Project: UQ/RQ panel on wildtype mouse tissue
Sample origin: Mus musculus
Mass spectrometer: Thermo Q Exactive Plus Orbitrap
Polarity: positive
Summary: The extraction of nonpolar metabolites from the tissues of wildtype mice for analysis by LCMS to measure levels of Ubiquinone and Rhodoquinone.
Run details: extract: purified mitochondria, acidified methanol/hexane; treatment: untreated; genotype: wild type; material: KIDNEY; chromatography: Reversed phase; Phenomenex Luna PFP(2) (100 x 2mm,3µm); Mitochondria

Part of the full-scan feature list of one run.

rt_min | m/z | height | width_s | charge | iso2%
3.95 | 974.757 | 9.6e4 | 12 | - | -
3.95 | 873.567 | 4.6e4 | 5 | - | -
3.96 | 859.607 | 1.3e5 | 3 | - | -
3.96 | 734.842 | 1.2e5 | 9 | - | -
3.96 | 912.739 | 1.0e5 | 10 | 1 | -
3.96 | 951.758 | 9.7e4 | 8 | - | -
3.96 | 842.597 | 8.9e4 | 13 | - | -
3.96 | 748.536 | 8.0e4 | 4 | - | -
3.96 | 807.067 | 7.7e4 | 8 | - | -
3.96 | 880.593 | 7.0e4 | 5 | - | -
3.96 | 789.636 | 6.8e4 | 3 | - | -
3.96 | 832.247 | 6.7e4 | 9 | - | -
3.97 | 884.546 | 1.4e5 | 7 | - | -
3.97 | 807.258 | 1.4e5 | 15 | - | -
3.97 | 798.584 | 1.0e5 | 6 | - | -
3.97 | 782.808 | 1.0e5 | 12 | - | -
3.97 | 830.697 | 6.1e4 | 8 | - | -
3.97 | 762.220 | 4.9e4 | 90 | - | -
3.97 | 692.555 | 4.5e4 | 10 | - | -
3.98 | 734.780 | 8.2e4 | 9 | - | -
3.98 | 823.601 | 6.9e4 | 12 | - | -
3.98 | 725.527 | 5.8e4 | 17 | - | -
3.98 | 672.525 | 5.5e4 | 8 | - | -
3.98 | 760.278 | 4.2e4 | 5 | - | -
3.99 | 858.734 | 1.1e5 | 10 | 1 | -
3.99 | 621.490 | 1.0e5 | 4 | - | -
3.99 | 782.330 | 9.4e4 | 15 | - | -
3.99 | 712.496 | 6.7e4 | 5 | - | -
4.00 | 976.772 | 9.2e4 | 12 | - | -
4.00 | 884.740 | 7.7e4 | 13 | - | -
4.00 | 741.531 | 7.3e4 | 5 | - | -
4.00 | 846.695 | 6.4e4 | 9 | - | -
4.01 | 831.699 | 1.3e5 | 15 | - | -
4.01 | 928.765 | 9.8e4 | 12 | - | -
4.01 | 859.586 | 7.7e4 | 6 | - | -
4.01 | 975.756 | 6.3e4 | 10 | - | -
4.01 | 856.717 | 5.3e4 | 10 | - | -
4.02 | 742.570 | 1.5e5 | 17 | - | -
4.02 | 886.728 | 1.3e5 | 11 | - | -
4.02 | 952.768 | 9.8e4 | 12 | - | -
4.02 | 805.702 | 4.0e4 | 3 | - | -
4.04 | 720.571 | 1.1e5 | 7 | - | -
4.04 | 925.743 | 1.4e5 | 12 | - | -
4.04 | 748.519 | 1.3e5 | 15 | - | -
4.04 | 948.738 | 1.1e5 | 15 | 1 | -
4.04 | 750.536 | 9.6e4 | 3 | - | -
4.04 | 862.629 | 8.7e4 | 7 | - | -
4.04 | 749.535 | 7.2e4 | 25 | - | -
4.04 | 923.724 | 5.3e4 | 8 | - | -
4.05 | 950.758 | 1.6e5 | 15 | 1 | -
4.05 | 887.728 | 8.3e4 | 13 | - | -
4.05 | 824.600 | 5.4e4 | 4 | - | -
4.05 | 885.744 | 4.4e4 | 5 | - | -
4.05 | 845.518 | 4.4e4 | 4 | - | -
4.06 | 848.617 | 1.0e5 | 12 | 1 | -
4.06 | 717.554 | 6.2e4 | 12 | - | -
4.06 | 601.448 | 5.5e4 | 3 | - | -
4.06 | 977.767 | 5.0e4 | 9 | - | -
4.06 | 802.577 | 4.8e4 | 4 | - | -
4.07 | 665.469 | 6.8e4 | 6 | - | -
4.07 | 667.477 | 4.6e4 | 8 | - | -
4.08 | 832.248 | 4.1e4 | 7 | - | -
4.09 | 634.452 | 1.6e5 | 13 | - | -
4.09 | 716.551 | 1.4e5 | 18 | 1 | -
4.09 | 688.517 | 1.3e5 | 10 | - | -
4.09 | 635.466 | 1.2e5 | 6 | - | -
4.09 | 647.506 | 1.1e5 | 6 | - | -
4.09 | 760.225 | 1.0e5 | 8 | - | -
4.09 | 750.524 | 1.0e5 | 7 | - | -
4.09 | 694.027 | 7.1e4 | 15 | 2 | -
4.09 | 604.390 | 4.1e4 | 6 | - | -
4.10 | 821.537 | 1.5e5 | 4 | - | -
4.10 | 714.512 | 1.3e5 | 7 | 1 | -
4.10 | 600.469 | 1.3e5 | 19 | - | -
4.10 | 601.441 | 9.0e4 | 5 | 2 | -
4.10 | 665.003 | 7.0e4 | 11 | - | -
4.12 | 665.460 | 1.1e5 | 15 | - | -
4.12 | 658.505 | 1.0e5 | 18 | - | -
4.12 | 614.484 | 9.9e4 | 10 | - | -
4.12 | 615.464 | 9.1e4 | 11 | - | -
4.12 | 693.527 | 8.2e4 | 10 | - | -
4.12 | 645.480 | 7.7e4 | 9 | - | -
4.12 | 659.494 | 6.2e4 | 12 | - | -
4.12 | 862.648 | 6.2e4 | 20 | - | -
4.12 | 676.422 | 4.5e4 | 8 | - | -
4.13 | 621.439 | 8.7e4 | 27 | 1 | 69
4.13 | 606.470 | 8.1e4 | 13 | - | -
4.13 | 964.729 | 6.0e4 | 7 | - | -
4.13 | 610.497 | 4.9e4 | 2 | - | -
4.13 | 694.511 | 4.2e4 | 7 | - | -
4.14 | 964.718 | 6.3e4 | 7 | - | -
4.14 | 629.510 | 5.9e4 | 4 | - | -
4.14 | 960.701 | 5.4e4 | 5 | - | -
4.14 | 686.382 | 4.7e4 | 3 | - | -
4.14 | 962.730 | 4.2e4 | 5 | - | -
4.14 | 942.676 | 3.9e4 | 6 | 1 | -
4.15 | 686.537 | 1.2e5 | 9 | - | -
4.15 | 968.689 | 9.2e4 | 10 | - | -
4.15 | 920.696 | 9.1e4 | 11 | 1 | -
4.15 | 648.983 | 7.5e4 | 12 | - | -
4.16 | 709.492 | 8.6e4 | 27 | - | -
4.16 | 876.658 | 7.2e4 | 11 | 1 | 54
4.16 | 654.513 | 5.8e4 | 3 | - | -
4.16 | 866.635 | 5.0e4 | 10 | - | -
4.16 | 637.467 | 4.7e4 | 13 | - | -
4.16 | 692.522 | 4.1e4 | 10 | - | -
4.17 | 856.517 | 1.3e5 | 5 | 1 | -
4.17 | 635.475 | 9.7e4 | 3 | - | -
4.17 | 878.500 | 6.8e4 | 8 | 1 | -
4.17 | 610.503 | 6.2e4 | 2 | 1 | -
4.17 | 773.583 | 4.7e4 | 5 | - | -
4.17 | 775.584 | 4.6e4 | 6 | - | -
4.17 | 674.501 | 4.6e4 | 5 | - | -
4.17 | 682.509 | 4.5e4 | 9 | - | -
4.18 | 935.568 | 1.4e5 | 6 | - | -
4.18 | 610.622 | 1.1e5 | 8 | 1 | 45
4.18 | 906.525 | 9.3e4 | 6 | 1 | -
4.18 | 616.461 | 8.0e4 | 12 | 1 | -
4.18 | 840.641 | 6.9e4 | 8 | - | -
4.18 | 772.595 | 6.8e4 | 4 | - | -
4.18 | 643.518 | 6.7e4 | 14 | - | -
4.18 | 687.546 | 6.4e4 | 5 | - | -
4.18 | 670.513 | 6.4e4 | 10 | 1 | -
4.18 | 660.487 | 6.3e4 | 11 | - | -
4.18 | 689.518 | 5.9e4 | 8 | - | -
4.18 | 698.536 | 5.6e4 | 11 | - | -
4.18 | 606.972 | 4.8e4 | 6 | 2 | -
4.18 | 803.583 | 4.2e4 | 13 | - | -
4.19 | 648.484 | 1.3e5 | 13 | 1 | -
4.19 | 700.553 | 1.1e5 | 8 | - | -
4.19 | 992.716 | 1.1e5 | 3 | - | -
4.19 | 612.504 | 1.0e5 | 12 | 1 | -
4.19 | 944.707 | 9.9e4 | 4 | 1 | -
4.19 | 723.044 | 7.2e4 | 14 | - | -
4.19 | 866.617 | 6.9e4 | 7 | - | -
4.19 | 604.465 | 6.7e4 | 4 | - | -
4.19 | 701.545 | 6.1e4 | 12 | - | -
4.19 | 966.684 | 6.1e4 | 7 | 1 | -
4.19 | 904.697 | 6.1e4 | 11 | - | -
4.19 | 645.494 | 5.8e4 | 4 | - | -
4.19 | 629.505 | 5.7e4 | 4 | - | -
4.19 | 868.663 | 5.7e4 | 7 | - | -
4.19 | 881.284 | 4.3e4 | 12 | 1 | -
4.19 | 852.120 | 4.1e4 | 4 | - | -
4.19 | 608.471 | 4.0e4 | 10 | - | -
4.20 | 736.044 | 9.0e4 | 11 | - | -
4.20 | 656.532 | 8.3e4 | 7 | - | -
4.20 | 751.569 | 8.3e4 | 14 | 2 | -
4.20 | 678.002 | 8.1e4 | 12 | 1 | -
4.20 | 681.484 | 8.1e4 | 15 | - | -
4.20 | 635.989 | 6.2e4 | 9 | - | -
4.20 | 781.088 | 6.1e4 | 13 | - | -
4.20 | 867.648 | 6.0e4 | 11 | - | -
4.20 | 823.605 | 6.0e4 | 11 | - | -
4.20 | 800.570 | 5.9e4 | 9 | - | -
4.20 | 810.110 | 5.0e4 | 10 | - | -
4.20 | 668.520 | 3.9e4 | 9 | - | -
4.20 | 859.621 | 3.9e4 | 4 | - | -
4.21 | 619.456 | 8.8e4 | 11 | 2 | -
4.21 | 631.363 | 7.5e4 | 5 | - | -
4.21 | 910.652 | 7.5e4 | 9 | - | -
4.21 | 830.579 | 5.6e4 | 4 | - | -
4.21 | 839.126 | 4.4e4 | 14 | - | -
4.23 | 936.554 | 5.5e4 | 6 | - | -
4.24 | 967.669 | 4.2e4 | 7 | - | -
4.25 | 677.503 | 1.1e5 | 11 | - | -
4.25 | 610.618 | 7.0e4 | 10 | - | -
4.25 | 640.551 | 6.8e4 | 6 | - | -
4.25 | 616.467 | 6.0e4 | 10 | - | -
4.25 | 901.738 | 4.3e4 | 3 | - | -
4.26 | 707.024 | 1.0e5 | 12 | - | -
4.26 | 700.539 | 9.2e4 | 4 | - | -
4.26 | 674.515 | 7.3e4 | 9 | - | -
4.26 | 860.666 | 7.0e4 | 2 | - | -
4.26 | 925.658 | 6.6e4 | 6 | - | -
4.26 | 851.625 | 6.2e4 | 15 | - | -
4.26 | 844.626 | 5.9e4 | 6 | - | -
4.26 | 645.501 | 4.7e4 | 7 | - | -
4.26 | 879.283 | 4.7e4 | 12 | 1 | -
4.26 | 882.660 | 4.1e4 | 7 | - | -
4.26 | 703.547 | 4.0e4 | 5 | - | -
4.27 | 765.065 | 8.6e4 | 11 | - | -
4.27 | 610.521 | 7.4e4 | 6 | 1 | -
4.27 | 684.553 | 6.8e4 | 14 | - | -
4.27 | 823.101 | 6.4e4 | 10 | 1 | -
4.27 | 902.640 | 5.7e4 | 4 | 1 | -
4.27 | 754.604 | 5.1e4 | 6 | - | -
4.27 | 675.519 | 5.1e4 | 14 | - | -
4.27 | 705.498 | 4.8e4 | 7 | - | -
4.27 | 888.634 | 4.3e4 | 9 | - | -
4.27 | 630.499 | 4.2e4 | 12 | - | -
4.27 | 715.546 | 4.1e4 | 6 | - | -
4.27 | 989.722 | 4.1e4 | 6 | - | -
4.27 | 884.700 | 4.0e4 | 9 | - | -
4.27 | 805.559 | 3.9e4 | 6 | - | -
4.28 | 880.631 | 9.2e4 | 11 | 1 | -
4.28 | 817.454 | 8.9e4 | 7 | - | -
4.28 | 688.526 | 8.4e4 | 3 | - | -
4.28 | 794.086 | 7.9e4 | 11 | 1 | -
4.28 | 772.611 | 7.2e4 | 6 | - | -
4.28 | 638.561 | 5.7e4 | 3 | - | -
4.28 | 909.676 | 5.3e4 | 8 | - | -
4.28 | 881.136 | 4.7e4 | 9 | 2 | -
4.28 | 687.527 | 4.1e4 | 10 | - | -
4.29 | 867.665 | 6.1e4 | 5 | - | -
4.29 | 796.659 | 5.2e4 | 6 | - | -
4.29 | 846.649 | 4.6e4 | 2 | - | -
4.30 | 798.628 | 4.0e4 | 3 | - | -
4.30 | 801.615 | 3.9e4 | 2 | - | -
4.31 | 818.654 | 1.3e5 | 2 | - | -
4.31 | 840.673 | 1.2e5 | 5 | 1 | 38
4.31 | 670.525 | 5.5e4 | 12 | - | -
4.31 | 663.013 | 5.4e4 | 10 | - | -
4.31 | 750.577 | 5.2e4 | 7 | - | -
4.31 | 615.480 | 4.6e4 | 10 | - | -
4.31 | 656.617 | 4.0e4 | 2 | - | -
4.32 | 673.537 | 5.3e4 | 10 | - | -
4.33 | 790.532 | 9.0e4 | 4 | - | -
4.33 | 896.683 | 6.2e4 | 9 | - | -
4.33 | 860.653 | 4.4e4 | 6 | - | -
4.33 | 629.498 | 4.1e4 | 10 | - | -
4.33 | 969.699 | 3.9e4 | 6 | - | -
4.34 | 988.731 | 1.3e5 | 7 | 1 | -
4.34 | 615.368 | 1.2e5 | 4 | 1 | -
4.34 | 704.518 | 5.5e4 | 14 | - | -
4.35 | 686.396 | 1.2e5 | 22 | - | -
4.35 | 934.610 | 7.5e4 | 7 | - | -
4.35 | 868.680 | 7.1e4 | 9 | - | -
4.35 | 946.715 | 7.0e4 | 17 | - | -
4.35 | 814.619 | 6.4e4 | 8 | - | -
4.35 | 815.606 | 6.1e4 | 6 | - | -
4.35 | 624.562 | 6.1e4 | 9 | 1 | -
4.35 | 796.539 | 5.7e4 | 14 | - | -
4.35 | 895.667 | 5.6e4 | 6 | - | -
4.35 | 939.687 | 4.9e4 | 10 | 2 | -
4.35 | 687.388 | 4.9e4 | 4 | - | -
4.35 | 918.685 | 4.8e4 | 14 | - | -
4.35 | 940.711 | 4.5e4 | 6 | - | -
4.35 | 738.642 | 4.4e4 | 5 | - | -
4.35 | 649.532 | 4.2e4 | 7 | - | -
4.36 | 614.624 | 8.7e4 | 26 | - | -
4.36 | 642.214 | 7.5e4 | 2 | - | -
4.36 | 756.587 | 7.2e4 | 4 | 1 | -
4.36 | 873.635 | 7.1e4 | 7 | 1 | -
4.36 | 861.473 | 7.0e4 | 14 | - | -
4.36 | 858.639 | 6.9e4 | 12 | - | -
4.36 | 678.470 | 6.6e4 | 7 | - | -
4.36 | 779.090 | 5.7e4 | 8 | - | -
4.36 | 622.541 | 5.2e4 | 4 | 1 | -
4.36 | 843.635 | 5.0e4 | 9 | - | -
4.36 | 643.526 | 5.0e4 | 9 | - | -
4.36 | 975.741 | 4.8e4 | 6 | - | -
4.36 | 632.640 | 4.6e4 | 11 | - | -
4.36 | 821.614 | 4.5e4 | 10 | - | -
4.36 | 887.667 | 4.3e4 | 5 | - | -
4.36 | 863.657 | 4.2e4 | 4 | - | -
4.36 | 886.690 | 4.1e4 | 5 | - | -
4.37 | 716.537 | 1.5e5 | 8 | - | -
4.37 | 850.676 | 7.0e4 | 4 | - | -
4.38 | 824.665 | 1.3e5 | 9 | 1 | -
4.38 | 954.724 | 9.5e4 | 8 | - | -
4.38 | 852.667 | 5.9e4 | 4 | - | -
4.38 | 917.681 | 5.3e4 | 6 | - | -
4.38 | 803.676 | 4.9e4 | 2 | - | -
4.38 | 997.725 | 4.1e4 | 3 | - | -
4.39 | 836.129 | 1.3e5 | 7 | - | -
4.39 | 837.117 | 5.2e4 | 9 | - | -
4.39 | 654.578 | 5.2e4 | 6 | - | -
4.39 | 755.565 | 4.8e4 | 16 | - | -
4.39 | 799.616 | 4.6e4 | 11 | - | -
4.39 | 854.706 | 4.5e4 | 4 | - | -
4.40 | 684.540 | 1.1e5 | 8 | - | -
4.40 | 779.563 | 6.3e4 | 5 | - | -
4.40 | 774.566 | 6.0e4 | 4 | - | -
4.40 | 622.547 | 5.1e4 | 14 | - | -
4.40 | 829.607 | 5.0e4 | 4 | 2 | -
4.40 | 872.643 | 4.0e4 | 6 | - | -
4.41 | 864.649 | 1.3e5 | 9 | 2 | -
4.41 | 706.538 | 1.1e5 | 2 | - | -
4.41 | 818.598 | 9.6e4 | 5 | - | -
4.41 | 694.604 | 7.3e4 | 10 | - | -
4.41 | 636.561 | 6.3e4 | 8 | 1 | -
4.41 | 898.753 | 4.5e4 | 7 | - | -
4.42 | 832.568 | 1.0e5 | 5 | 1 | -
4.42 | 658.520 | 8.9e4 | 8 | - | -
4.42 | 680.591 | 6.7e4 | 8 | - | -
4.42 | 894.174 | 6.4e4 | 6 | 2 | -
4.42 | 917.717 | 5.7e4 | 3 | - | -
4.42 | 812.638 | 5.3e4 | 4 | - | -
4.42 | 621.541 | 5.0e4 | 10 | - | -
4.42 | 620.535 | 4.3e4 | 10 | - | -
4.42 | 964.722 | 4.2e4 | 13 | - | -
4.43 | 822.638 | 1.3e5 | 4 | 1 | -
4.43 | 659.534 | 7.2e4 | 6 | - | -
4.43 | 931.691 | 4.1e4 | 10 | 2 | -
4.43 | 635.448 | 4.0e4 | 11 | - | -
4.44 | 893.683 | 7.7e4 | 5 | - | -
4.44 | 770.608 | 6.3e4 | 4 | - | -
4.44 | 666.613 | 5.4e4 | 8 | 1 | -
4.44 | 866.147 | 4.0e4 | 9 | 2 | -
4.45 | 665.460 | 9.2e4 | 7 | - | -
4.45 | 922.696 | 6.7e4 | 3 | - | -
4.45 | 703.580 | 6.6e4 | 4 | - | -
4.45 | 685.552 | 5.7e4 | 5 | - | -
4.45 | 676.529 | 5.5e4 | 6 | 2 | -
4.45 | 815.633 | 4.7e4 | 5 | - | -
4.46 | 752.502 | 8.3e4 | 5 | - | -
4.46 | 838.675 | 6.7e4 | 3 | - | -
4.46 | 774.435 | 6.1e4 | 20 | - | -
4.46 | 887.653 | 5.9e4 | 4 | - | -
4.46 | 695.626 | 3.9e4 | 9 | - | -
4.47 | 671.385 | 4.2e4 | 4 | - | -
4.48 | 608.571 | 9.3e4 | 4 | - | -
4.48 | 609.568 | 6.6e4 | 11 | - | -
4.48 | 708.615 | 4.6e4 | 6 | - | -
4.49 | 638.574 | 1.2e5 | 12 | 1 | -
4.49 | 722.634 | 5.5e4 | 8 | - | -
4.49 | 663.596 | 4.4e4 | 3 | - | -
4.50 | 802.600 | 1.5e5 | 2 | - | -
4.50 | 680.607 | 1.3e5 | 5 | - | -
4.50 | 636.587 | 1.0e5 | 4 | - | -
4.50 | 637.574 | 6.9e4 | 6 | - | -
4.50 | 750.651 | 6.0e4 | 6 | 1 | 93
4.50 | 971.762 | 5.9e4 | 5 | - | -
4.50 | 670.542 | 5.6e4 | 4 | - | -
4.50 | 881.765 | 4.3e4 | 4 | - | -
4.51 | 798.661 | 1.5e5 | 5 | - | -
4.51 | 824.654 | 1.4e5 | 4 | - | -
4.51 | 803.600 | 1.3e5 | 7 | - | -
4.51 | 712.583 | 1.2e5 | 7 | - | -
4.51 | 861.623 | 9.7e4 | 5 | - | -
4.51 | 854.247 | 9.0e4 | 2 | - | -
4.51 | 862.639 | 8.2e4 | 10 | - | -
4.51 | 922.743 | 8.0e4 | 5 | - | -
4.51 | 882.733 | 6.6e4 | 12 | - | -
4.51 | 678.605 | 6.5e4 | 2 | - | -
4.51 | 877.800 | 5.9e4 | 5 | - | -
4.51 | 932.699 | 4.4e4 | 8 | - | -
4.52 | 851.601 | 1.5e5 | 4 | - | -
4.52 | 826.685 | 1.5e5 | 5 | 1 | -
4.52 | 678.489 | 1.3e5 | 3 | - | -
4.52 | 639.384 | 1.2e5 | 2 | - | -
4.52 | 717.549 | 1.0e5 | 7 | - | -
4.52 | 683.531 | 9.4e4 | 7 | - | -
4.52 | 895.738 | 9.3e4 | 6 | - | -
4.52 | 953.801 | 7.7e4 | 7 | - | -
4.52 | 713.573 | 6.4e4 | 8 | - | -
4.52 | 944.711 | 5.7e4 | 5 | - | -
4.52 | 841.678 | 5.5e4 | 5 | - | -
4.52 | 993.759 | 5.3e4 | 7 | - | -
4.52 | 916.683 | 4.7e4 | 6 | - | -
4.52 | 982.727 | 4.1e4 | 5 | - | -
4.52 | 985.723 | 3.9e4 | 7 | - | -
4.53 | 988.731 | 1.5e5 | 4 | - | -
4.53 | 612.611 | 1.5e5 | 13 | - | -
4.53 | 990.740 | 1.5e5 | 4 | - | -
4.53 | 950.766 | 1.5e5 | 5 | 1 | -
4.53 | 727.574 | 1.4e5 | 2 | - | -
4.53 | 716.548 | 1.4e5 | 3 | - | -
4.53 | 722.494 | 1.3e5 | 9 | - | -
4.53 | 763.516 | 1.2e5 | 3 | - | -
4.53 | 894.603 | 1.1e5 | 3 | - | -
4.53 | 897.748 | 1.1e5 | 7 | - | -
4.53 | 699.575 | 1.0e5 | 4 | - | -
4.53 | 751.507 | 9.9e4 | 4 | - | -
4.53 | 806.258 | 9.6e4 | 3 | 1 | -
4.53 | 948.751 | 9.5e4 | 8 | - | -
4.53 | 955.718 | 9.4e4 | 3 | - | -
4.53 | 717.423 | 9.2e4 | 3 | - | -
4.53 | 843.627 | 9.0e4 | 6 | - | -
4.53 | 912.747 | 9.0e4 | 6 | - | -
4.53 | 743.587 | 8.6e4 | 5 | - | -
4.53 | 664.617 | 8.4e4 | 2 | - | -
4.53 | 683.536 | 8.2e4 | 5 | - | -
4.53 | 669.417 | 7.3e4 | 9 | 1 | -
4.53 | 711.560 | 7.1e4 | 6 | - | -
4.53 | 713.446 | 6.8e4 | 7 | - | -
4.53 | 947.731 | 6.8e4 | 7 | - | -
4.53 | 815.553 | 5.3e4 | 4 | - | -
4.53 | 613.607 | 5.2e4 | 4 | - | -
4.53 | 881.597 | 4.4e4 | 6 | - | -
4.53 | 899.454 | 4.3e4 | 4 | - | -
4.53 | 987.753 | 4.3e4 | 7 | - | -
4.53 | 932.689 | 4.3e4 | 13 | - | -
4.53 | 731.421 | 4.0e4 | 20 | - | -
4.54 | 703.562 | 1.4e5 | 4 | - | -
4.54 | 605.548 | 1.1e5 | 13 | 1 | -
4.54 | 604.603 | 9.0e4 | 3 | - | -
4.54 | 883.751 | 4.7e4 | 5 | - | -
4.54 | 986.736 | 4.2e4 | 7 | - | -
4.54 | 620.523 | 4.1e4 | 2 | - | -
4.55 | 857.652 | 1.5e5 | 2 | - | -
4.55 | 675.583 | 1.4e5 | 4 | - | -
4.55 | 712.468 | 1.1e5 | 4 | - | -
4.55 | 655.473 | 1.1e5 | 2 | - | -
4.55 | 879.594 | 7.9e4 | 5 | - | -
4.55 | 763.621 | 7.5e4 | 4 | - | -
4.55 | 871.717 | 6.6e4 | 7 | - | -
4.55 | 961.788 | 5.3e4 | 2 | - | -
4.55 | 911.741 | 5.1e4 | 9 | - | -
